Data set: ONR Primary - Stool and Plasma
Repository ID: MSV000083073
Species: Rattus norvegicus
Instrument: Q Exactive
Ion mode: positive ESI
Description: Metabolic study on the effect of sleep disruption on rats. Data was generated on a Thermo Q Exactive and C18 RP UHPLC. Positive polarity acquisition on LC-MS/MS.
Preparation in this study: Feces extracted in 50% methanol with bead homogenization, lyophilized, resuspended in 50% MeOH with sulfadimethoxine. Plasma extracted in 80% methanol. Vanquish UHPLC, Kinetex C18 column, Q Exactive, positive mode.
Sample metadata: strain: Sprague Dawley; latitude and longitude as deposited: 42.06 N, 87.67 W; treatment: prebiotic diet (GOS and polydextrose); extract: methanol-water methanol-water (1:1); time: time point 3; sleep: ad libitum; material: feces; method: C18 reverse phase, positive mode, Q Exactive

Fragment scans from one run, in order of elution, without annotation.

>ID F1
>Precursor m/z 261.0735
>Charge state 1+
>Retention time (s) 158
|m/z (Th)|I(rel)|
|---:|---:|
|261.074|100|
|257.010|8|
|256.003|37|
|239.000|9|
|237.993|11|
|208.990|7|
|196.989|5|
|195.011|6|
|194.003|5|
|179.987|5|
|166.980|5|
|162.971|4|
|162.823|4|
|129.989|4|
|106.855|4|
|84.082|9|
|74.100|4|
|55.935|13|

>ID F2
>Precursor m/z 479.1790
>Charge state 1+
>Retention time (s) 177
|m/z (Th)|I(rel)|
|---:|---:|
|479.179|100|
|461.168|15|
|289.168|7|
|214.266|7|
|198.146|7|
|141.072|7|
|140.068|31|
|120.080|7|
|110.973|6|
|96.118|7|
|86.097|22|
|52.033|6|

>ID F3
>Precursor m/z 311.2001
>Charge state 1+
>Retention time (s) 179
|m/z (Th)|I(rel)|
|---:|---:|
|311.201|100|
|293.190|13|
|283.205|6|
|267.102|10|
|252.187|6|
|251.180|10|
|220.180|5|
|209.132|6|
|195.116|7|
|183.117|6|
|169.102|5|
|168.102|11|
|159.116|5|
|157.101|9|
|133.101|6|
|120.081|7|
|95.086|8|
|91.055|7|

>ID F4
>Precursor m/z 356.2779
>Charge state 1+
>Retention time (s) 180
|m/z (Th)|I(rel)|
|---:|---:|
|356.277|100|
|303.125|8|
|105.091|6|
|91.882|7|
|86.097|15|
|72.082|6|

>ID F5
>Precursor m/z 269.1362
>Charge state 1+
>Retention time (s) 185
|m/z (Th)|I(rel)|
|---:|---:|
|269.135|100|
|251.180|16|
|194.106|8|
|184.911|6|
|173.096|18|
|145.101|14|
|143.086|8|
|121.102|6|

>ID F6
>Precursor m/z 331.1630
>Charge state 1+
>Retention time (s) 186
|m/z (Th)|I(rel)|
|---:|---:|
|331.163|100|
|313.215|9|
|313.106|5|
|295.206|6|
|274.259|3|
|211.147|3|
|206.079|3|
|149.060|9|
|147.117|6|
|145.101|5|
|137.992|3|
|123.044|6|
|121.066|3|
|109.101|3|
|107.086|3|
|95.086|3|
|81.071|4|
|70.066|3|

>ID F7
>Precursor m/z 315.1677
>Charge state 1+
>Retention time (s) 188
|m/z (Th)|I(rel)|
|---:|---:|
|315.165|100|
|307.162|10|
|297.185|24|
|271.168|10|
|269.189|11|
|251.181|12|
|227.808|7|
|187.111|8|
|171.117|14|
|159.117|10|
|157.101|13|
|147.117|10|
|145.100|9|
|108.101|7|
|107.085|10|
|106.115|7|
|105.070|16|
|87.898|7|

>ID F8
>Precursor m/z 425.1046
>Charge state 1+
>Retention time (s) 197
|m/z (Th)|I(rel)|
|---:|---:|
|379.155|41|
|362.145|7|
|361.143|96|
|343.134|28|
|272.081|20|
|261.195|4|
|255.072|5|
|255.037|4|
|254.070|100|
|236.059|24|
|200.059|7|
|189.956|4|
|172.162|4|
|133.911|4|
|133.900|4|
|72.082|4|

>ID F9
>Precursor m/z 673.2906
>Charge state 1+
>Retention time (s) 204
|m/z (Th)|I(rel)|
|---:|---:|
|345.713|7|
|345.179|11|
|344.173|100|
|344.135|10|
|343.166|42|
|300.795|6|
|51.065|4|

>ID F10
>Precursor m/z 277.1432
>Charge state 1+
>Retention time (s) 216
|m/z (Th)|I(rel)|
|---:|---:|
|277.142|58|
|259.133|29|
|241.123|12|
|231.138|22|
|231.061|16|
|217.123|10|
|215.106|8|
|189.127|8|
|189.090|8|
|163.075|100|
|151.075|7|
|139.076|8|
|135.081|11|
|121.102|9|
|107.086|7|
|105.070|8|
|95.086|9|
|81.071|8|

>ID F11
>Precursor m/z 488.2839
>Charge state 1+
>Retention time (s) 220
|m/z (Th)|I(rel)|
|---:|---:|
|197.111|4|
|196.108|100|
|184.108|8|
|180.102|4|
|178.098|23|
|168.102|3|
|110.072|7|

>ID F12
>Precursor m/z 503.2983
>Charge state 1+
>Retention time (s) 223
|m/z (Th)|I(rel)|
|---:|---:|
|503.294|100|
|361.141|7|
|292.918|5|
|135.118|5|
|76.046|5|
|58.915|4|

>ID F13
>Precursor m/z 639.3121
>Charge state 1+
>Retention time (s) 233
|m/z (Th)|I(rel)|
|---:|---:|
|639.314|10|
|515.236|7|
|514.229|45|
|470.240|18|
|461.841|4|
|390.147|8|
|389.145|49|
|372.006|4|
|346.158|14|
|345.156|100|
|337.150|7|
|324.884|5|
|225.070|7|
|224.087|7|
|224.066|87|
|213.070|5|
|212.066|63|
|140.068|7|

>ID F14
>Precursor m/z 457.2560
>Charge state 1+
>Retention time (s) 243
|m/z (Th)|I(rel)|
|---:|---:|
|457.253|100|
|439.240|13|
|326.848|6|
|255.258|7|
|185.133|13|
|147.117|9|
|145.102|8|
|135.117|8|
|133.101|8|
|125.097|6|
|121.102|8|
|119.086|8|
|109.101|8|
|107.086|9|
|95.086|9|
|93.071|7|
|81.071|7|
|69.071|6|

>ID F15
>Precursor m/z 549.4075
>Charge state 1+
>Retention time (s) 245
|m/z (Th)|I(rel)|
|---:|---:|
|363.251|53|
|262.153|46|
|175.119|100|
|158.093|81|
|89.079|32|
|84.081|32|
|70.066|50|

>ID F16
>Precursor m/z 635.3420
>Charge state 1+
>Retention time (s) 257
|m/z (Th)|I(rel)|
|---:|---:|
|629.194|2|
|492.655|2|
|332.168|9|
|331.163|100|
|327.168|14|
|295.807|2|
|206.079|21|
|204.064|14|
|203.088|3|
|202.084|42|
|148.074|18|
|140.068|9|

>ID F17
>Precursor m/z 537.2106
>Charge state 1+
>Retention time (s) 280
|m/z (Th)|I(rel)|
|---:|---:|
|537.212|100|
|261.765|6|
|142.939|13|
|131.037|6|
|127.835|6|
|125.936|11|
|97.066|6|
|73.090|5|
|67.944|4|
|51.080|5|

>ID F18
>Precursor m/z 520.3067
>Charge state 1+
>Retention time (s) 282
|m/z (Th)|I(rel)|
|---:|---:|
|520.306|100|
|224.811|7|
|145.102|5|
|135.838|6|
|110.049|5|
|54.918|5|

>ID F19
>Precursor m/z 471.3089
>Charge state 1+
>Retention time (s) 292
|m/z (Th)|I(rel)|
|---:|---:|
|471.309|100|
|403.368|7|
|229.246|6|
|161.133|8|
|159.117|11|
|145.102|7|
|123.117|12|
|121.101|12|
|109.102|12|
|107.086|8|
|95.086|8|
|81.071|10|

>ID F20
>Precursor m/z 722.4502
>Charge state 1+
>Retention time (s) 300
|m/z (Th)|I(rel)|
|---:|---:|
|543.193|2|
|433.814|2|
|431.269|4|
|430.270|34|
|366.268|2|
|305.186|22|
|287.175|6|
|245.164|3|
|185.982|2|
|181.106|3|
|180.102|100|
|168.102|11|
|168.074|3|
|166.086|3|
|162.091|3|
|150.093|3|
|134.975|2|
|127.841|2|

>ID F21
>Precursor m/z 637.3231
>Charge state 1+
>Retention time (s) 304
|m/z (Th)|I(rel)|
|---:|---:|
|377.080|8|
|345.144|100|
|315.170|7|
|196.829|7|
|180.102|27|
|140.068|28|
|139.000|6|
|94.902|7|
|86.097|6|
|79.048|5|

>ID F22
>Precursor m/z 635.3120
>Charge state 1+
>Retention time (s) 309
|m/z (Th)|I(rel)|
|---:|---:|
|635.312|3|
|510.228|14|
|456.217|10|
|385.144|8|
|372.160|5|
|368.156|4|
|367.154|45|
|361.144|4|
|350.147|9|
|349.144|100|
|343.141|4|
|331.134|12|
|254.071|5|
|242.070|10|
|236.059|2|
|224.060|21|
|180.102|5|
|164.047|3|

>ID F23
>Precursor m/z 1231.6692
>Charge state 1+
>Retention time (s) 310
|m/z (Th)|I(rel)|
|---:|---:|
|635.314|5|
|510.229|12|
|456.216|9|
|403.153|2|
|385.143|10|
|372.160|4|
|368.158|2|
|367.154|46|
|361.141|4|
|350.147|6|
|349.144|100|
|331.132|10|
|242.071|6|
|224.059|11|

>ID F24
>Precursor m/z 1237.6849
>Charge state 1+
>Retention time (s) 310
|m/z (Th)|I(rel)|
|---:|---:|
|813.675|5|
|641.329|8|
|619.345|5|
|575.653|4|
|574.073|4|
|471.465|5|
|442.856|4|
|349.150|11|
|337.150|68|
|327.168|17|
|315.168|99|
|224.086|8|
|224.066|100|
|212.066|25|
|202.084|78|
|148.073|13|
|66.085|3|
|51.031|3|

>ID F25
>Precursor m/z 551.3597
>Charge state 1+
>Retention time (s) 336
|m/z (Th)|I(rel)|
|---:|---:|
|462.531|2|
|305.186|3|
|259.181|13|
|181.106|4|
|180.102|100|
|148.060|12|
|137.116|3|
|136.112|36|
|134.096|3|
|130.050|2|
|126.092|3|
|84.045|2|

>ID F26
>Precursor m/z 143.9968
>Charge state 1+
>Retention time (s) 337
|m/z (Th)|I(rel)|
|---:|---:|
|134.013|6|
|128.062|6|
|122.019|92|
|121.966|23|
|120.981|14|
|120.024|4|
|116.002|5|
|102.971|26|
|97.992|3|
|97.029|3|
|97.008|6|
|88.024|52|
|84.960|100|
|79.019|55|
|70.013|5|
|62.930|3|
|60.959|4|
|56.966|12|

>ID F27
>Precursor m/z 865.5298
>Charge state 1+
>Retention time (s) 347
|m/z (Th)|I(rel)|
|---:|---:|
|794.229|4|
|494.372|3|
|474.244|5|
|473.314|5|
|473.241|33|
|448.310|3|
|438.269|4|
|437.264|19|
|437.209|4|
|435.251|4|
|223.285|3|
|145.089|3|
|82.945|17|
|80.948|100|
|51.920|2|

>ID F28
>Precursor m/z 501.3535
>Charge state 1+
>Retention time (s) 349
|m/z (Th)|I(rel)|
|---:|---:|
|501.357|100|
|442.756|5|
|430.350|4|
|415.844|4|
|414.772|4|
|402.115|4|
|396.105|4|
|295.685|3|
|280.844|4|
|138.065|4|
|132.072|3|
|107.967|15|
|50.919|3|

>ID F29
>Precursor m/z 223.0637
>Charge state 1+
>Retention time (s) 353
|m/z (Th)|I(rel)|
|---:|---:|
|223.064|100|
|109.102|38|
|75.923|31|
|56.965|32|

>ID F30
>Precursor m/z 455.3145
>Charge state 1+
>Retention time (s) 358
|m/z (Th)|I(rel)|
|---:|---:|
|455.312|100|
|215.180|8|
|175.148|14|
|173.134|9|
|171.117|8|
|161.132|11|
|159.117|9|
|157.102|12|
|149.132|10|
|149.097|12|
|145.101|10|
|135.118|13|
|121.102|12|
|109.101|22|
|95.086|16|
|93.070|9|
|81.071|15|
|69.071|8|

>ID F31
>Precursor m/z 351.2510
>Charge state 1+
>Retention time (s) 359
|m/z (Th)|I(rel)|
|---:|---:|
|351.250|100|
|75.969|6|
|63.078|5|

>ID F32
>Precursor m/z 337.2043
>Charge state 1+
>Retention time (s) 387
|m/z (Th)|I(rel)|
|---:|---:|
|337.204|100|
|319.195|65|
|224.179|6|
|211.774|7|
|140.147|8|

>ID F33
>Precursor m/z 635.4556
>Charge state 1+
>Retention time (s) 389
|m/z (Th)|I(rel)|
|---:|---:|
|378.231|7|
|356.219|7|
|355.216|100|
|338.208|7|
|337.205|86|
|319.194|29|

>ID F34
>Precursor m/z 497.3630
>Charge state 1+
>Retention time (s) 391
|m/z (Th)|I(rel)|
|---:|---:|
|497.363|100|
|433.340|19|
|345.238|15|
|329.245|7|
|328.107|5|
|139.861|5|
|77.076|4|

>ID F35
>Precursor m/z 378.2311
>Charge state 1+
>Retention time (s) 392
|m/z (Th)|I(rel)|
|---:|---:|
|378.232|5|
|356.219|7|
|355.216|72|
|345.907|3|
|338.208|9|
|337.205|100|
|319.194|34|
|261.102|7|
|243.091|11|
|155.026|3|

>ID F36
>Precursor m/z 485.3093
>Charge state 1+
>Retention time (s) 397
|m/z (Th)|I(rel)|
|---:|---:|
|485.305|100|
|324.651|5|
|248.066|7|

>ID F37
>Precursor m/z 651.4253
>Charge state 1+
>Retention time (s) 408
|m/z (Th)|I(rel)|
|---:|---:|
|543.650|3|
|395.686|4|
|389.268|4|
|353.249|3|
|314.836|3|
|264.171|4|
|263.164|11|
|245.154|27|
|201.127|4|
|196.090|3|
|149.096|100|
|97.071|3|
|95.086|3|
|90.974|3|

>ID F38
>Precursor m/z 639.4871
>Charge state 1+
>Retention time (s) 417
|m/z (Th)|I(rel)|
|---:|---:|
|639.487|9|
|627.921|2|
|581.462|3|
|424.995|3|
|380.251|3|
|375.241|11|
|358.233|4|
|357.231|67|
|340.222|6|
|339.221|100|
|321.210|28|
|255.926|3|

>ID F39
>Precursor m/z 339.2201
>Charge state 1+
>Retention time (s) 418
|m/z (Th)|I(rel)|
|---:|---:|
|339.221|100|
|322.213|7|
|321.210|42|
|209.228|4|
|64.990|4|
|56.966|4|

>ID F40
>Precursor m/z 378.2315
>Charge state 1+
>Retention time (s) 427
|m/z (Th)|I(rel)|
|---:|---:|
|373.226|18|
|356.220|7|
|355.216|100|
|337.206|32|
|320.013|3|
|307.982|3|

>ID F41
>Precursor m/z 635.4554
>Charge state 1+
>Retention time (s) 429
|m/z (Th)|I(rel)|
|---:|---:|
|635.453|9|
|378.231|4|
|373.227|18|
|356.219|8|
|355.216|100|
|338.207|3|
|337.244|3|
|337.205|35|

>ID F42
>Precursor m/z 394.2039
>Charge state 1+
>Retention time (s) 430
|m/z (Th)|I(rel)|
|---:|---:|
|394.206|8|
|372.193|12|
|371.236|6|
|371.189|100|
|369.173|8|
|353.177|23|
|351.161|9|
|261.774|4|
|71.069|4|
|70.066|11|
|69.071|4|
|64.964|3|

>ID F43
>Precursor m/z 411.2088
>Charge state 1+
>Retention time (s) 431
|m/z (Th)|I(rel)|
|---:|---:|
|393.347|16|
|343.221|100|
|312.664|5|
|240.947|7|
|86.097|6|
|70.066|44|

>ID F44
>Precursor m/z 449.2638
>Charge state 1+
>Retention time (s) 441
|m/z (Th)|I(rel)|
|---:|---:|
|449.263|100|
|444.925|7|
|304.107|8|
|299.229|7|
|299.196|29|
|109.981|6|
|61.006|6|

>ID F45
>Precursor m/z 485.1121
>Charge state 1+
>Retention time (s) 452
|m/z (Th)|I(rel)|
|---:|---:|
|485.113|100|
|445.192|4|
|443.519|5|
|232.082|5|
|225.275|4|
|194.885|4|
|179.156|4|
|98.869|4|
|74.019|4|

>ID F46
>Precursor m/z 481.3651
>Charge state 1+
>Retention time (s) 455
|m/z (Th)|I(rel)|
|---:|---:|
|481.366|100|
|430.661|2|
|333.222|2|
|329.246|10|
|318.245|2|
|318.205|2|
|313.251|5|
|242.869|2|
|240.821|2|
|192.964|2|
|191.192|2|
|191.104|20|
|84.913|2|

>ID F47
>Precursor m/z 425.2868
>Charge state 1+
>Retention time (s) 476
|m/z (Th)|I(rel)|
|---:|---:|
|425.287|100|
|234.774|7|
|165.091|11|
|76.009|6|

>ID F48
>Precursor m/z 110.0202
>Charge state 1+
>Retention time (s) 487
|m/z (Th)|I(rel)|
|---:|---:|
|97.010|17|
|96.010|15|
|90.948|2|
|88.005|18|
|87.005|100|
|86.007|4|
|81.071|3|
|77.999|4|
|72.938|4|
|69.071|4|
|67.055|9|
|55.055|2|

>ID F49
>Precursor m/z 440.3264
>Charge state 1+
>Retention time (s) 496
|m/z (Th)|I(rel)|
|---:|---:|
|440.326|100|
|327.033|7|
|305.278|10|
|189.983|8|
|158.034|15|
|96.868|8|

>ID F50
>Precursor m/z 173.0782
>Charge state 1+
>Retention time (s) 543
|m/z (Th)|I(rel)|
|---:|---:|
|173.079|100|
|149.941|5|
|100.113|4|
|67.051|3|

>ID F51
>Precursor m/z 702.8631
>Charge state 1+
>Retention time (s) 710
|m/z (Th)|I(rel)|
|---:|---:|
|362.926|17|
|294.941|7|
|226.952|100|
|158.964|63|
|145.094|5|
|136.994|6|
|90.977|43|
|66.949|5|
|66.053|5|

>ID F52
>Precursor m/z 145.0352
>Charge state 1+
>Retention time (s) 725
|m/z (Th)|I(rel)|
|---:|---:|
|145.035|4|
|140.030|3|
|122.020|100|
|121.966|52|
|120.981|6|
|118.968|2|
|103.956|5|
|102.971|9|
|97.008|7|
|84.960|39|
|62.930|9|
|56.966|2|

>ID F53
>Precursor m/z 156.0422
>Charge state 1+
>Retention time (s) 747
|m/z (Th)|I(rel)|
|---:|---:|
|156.042|100|
|149.985|2|
|133.975|3|
|132.977|3|
|132.959|3|
|131.975|61|
|130.063|13|
|115.964|7|
|114.965|7|
|113.964|91|
|108.959|6|
|90.948|29|
|84.109|2|
|78.916|2|
|74.097|16|
|73.938|5|
|72.938|73|
|66.952|2|
